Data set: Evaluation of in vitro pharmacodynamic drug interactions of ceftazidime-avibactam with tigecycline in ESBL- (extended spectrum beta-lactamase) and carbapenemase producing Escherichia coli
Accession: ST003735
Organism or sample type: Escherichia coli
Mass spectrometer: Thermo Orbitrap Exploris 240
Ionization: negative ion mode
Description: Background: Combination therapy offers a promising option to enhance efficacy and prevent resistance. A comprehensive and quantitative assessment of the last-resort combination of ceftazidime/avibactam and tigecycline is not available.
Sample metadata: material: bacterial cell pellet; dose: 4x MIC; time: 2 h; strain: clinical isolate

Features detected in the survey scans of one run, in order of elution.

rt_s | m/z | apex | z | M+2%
87 | 64.007 | 1.2e5 | - | -
87 | 73.295 | 1.2e5 | - | -
87 | 176.058 | 1.2e5 | - | -
87 | 80.026 | 1.2e5 | - | -
87 | 391.153 | 1.2e5 | - | -
87 | 98.036 | 1.1e5 | - | -
87 | 170.047 | 1.1e5 | - | -
87 | 146.036 | 1.1e5 | - | -
87 | 694.488 | 1.1e5 | - | -
87 | 86.025 | 1.1e5 | - | -
87 | 94.041 | 1.1e5 | - | -
87 | 389.164 | 9.8e4 | - | -
87 | 135.031 | 9.7e4 | - | -
87 | 150.031 | 9.3e4 | - | -
87 | 119.062 | 8.7e4 | - | -
87 | 179.058 | 8.3e4 | - | -
87 | 123.020 | 8.3e4 | - | -
87 | 405.204 | 8.3e4 | - | -
87 | 427.186 | 8.1e4 | - | -
87 | 199.063 | 7.9e4 | - | -
87 | 176.094 | 7.9e4 | - | -
87 | 191.058 | 7.3e4 | - | -
87 | 586.375 | 7.2e4 | - | -
88 | 587.359 | 9.1e5 | 1 | -
88 | 99.020 | 8.5e5 | - | -
88 | 329.153 | 7.8e5 | 1 | 33
88 | 220.147 | 6.1e5 | - | -
88 | 90.010 | 6.0e5 | - | -
88 | 108.020 | 5.4e5 | - | -
88 | 67.030 | 5.2e5 | - | -
88 | 69.010 | 5.1e5 | - | -
88 | 467.141 | 4.2e5 | - | -
88 | 271.228 | 3.6e5 | 1 | -
88 | 356.172 | 2.7e5 | - | -
88 | 431.211 | 2.3e5 | - | -
88 | 233.155 | 2.1e5 | - | -
88 | 499.237 | 1.8e5 | - | -
88 | 74.025 | 1.6e5 | - | -
88 | 93.010 | 1.5e5 | - | -
88 | 75.009 | 1.3e5 | - | -
88 | 309.153 | 1.1e5 | - | -
88 | 341.270 | 1.0e5 | - | -
88 | 115.051 | 9.0e4 | - | -
88 | 283.138 | 7.8e4 | - | -
88 | 156.005 | 8.4e4 | - | -
88 | 692.514 | 8.4e4 | - | -
88 | 295.138 | 7.6e4 | - | -
89 | 311.187 | 3.9e5 | 1 | -
89 | 191.108 | 2.2e5 | - | -
89 | 353.217 | 1.0e5 | - | -
89 | 685.463 | 7.9e4 | - | -
89 | 309.170 | 6.8e5 | 1 | -
89 | 83.058 | 3.5e5 | - | -
89 | 713.494 | 2.0e5 | - | -
89 | 199.134 | 1.8e5 | - | -
89 | 87.009 | 1.2e5 | - | -
89 | 672.455 | 8.7e4 | - | -
90 | 700.487 | 5.3e5 | - | -
90 | 690.507 | 5.2e5 | - | -
90 | 243.197 | 2.8e5 | - | -
90 | 155.108 | 2.3e5 | - | -
90 | 266.151 | 1.5e5 | - | -
90 | 313.239 | 1.2e5 | - | -
90 | 195.139 | 1.1e5 | - | -
90 | 257.212 | 9.4e4 | - | -
90 | 469.365 | 9.1e4 | - | -
90 | 345.101 | 7.9e4 | - | -
91 | 82.834 | 4.5e5 | - | -
91 | 239.129 | 2.7e5 | - | -
91 | 229.181 | 2.3e5 | - | -
91 | 86.000 | 2.2e5 | - | -
91 | 270.208 | 1.7e5 | - | -
91 | 745.556 | 1.1e5 | - | -
91 | 321.171 | 1.0e5 | - | -
91 | 798.526 | 8.5e4 | - | -
91 | 107.036 | 2.1e6 | - | -
91 | 249.113 | 1.5e6 | 1 | -
91 | 145.052 | 1.1e6 | - | -
91 | 236.096 | 6.1e5 | - | -
91 | 131.036 | 6.0e5 | - | -
91 | 120.057 | 5.9e5 | - | -
91 | 121.052 | 5.3e5 | - | -
91 | 147.068 | 4.4e5 | - | -
91 | 701.995 | 2.8e5 | - | -
91 | 295.155 | 2.3e5 | - | -
91 | 706.474 | 1.4e5 | - | -
91 | 182.989 | 1.2e5 | - | -
91 | 86.061 | 1.2e5 | - | -
91 | 241.181 | 8.6e4 | - | -
92 | 186.079 | 9.2e5 | - | -
92 | 157.052 | 7.0e5 | - | -
92 | 172.063 | 6.9e5 | - | -
92 | 759.517 | 6.5e5 | 1 | -
92 | 159.068 | 5.7e5 | - | -
92 | 225.090 | 5.2e5 | - | -
92 | 80.055 | 4.3e5 | - | -
92 | 85.949 | 3.8e5 | - | -
92 | 163.063 | 3.8e5 | - | -
92 | 175.063 | 2.6e5 | - | -
92 | 161.083 | 2.6e5 | - | -
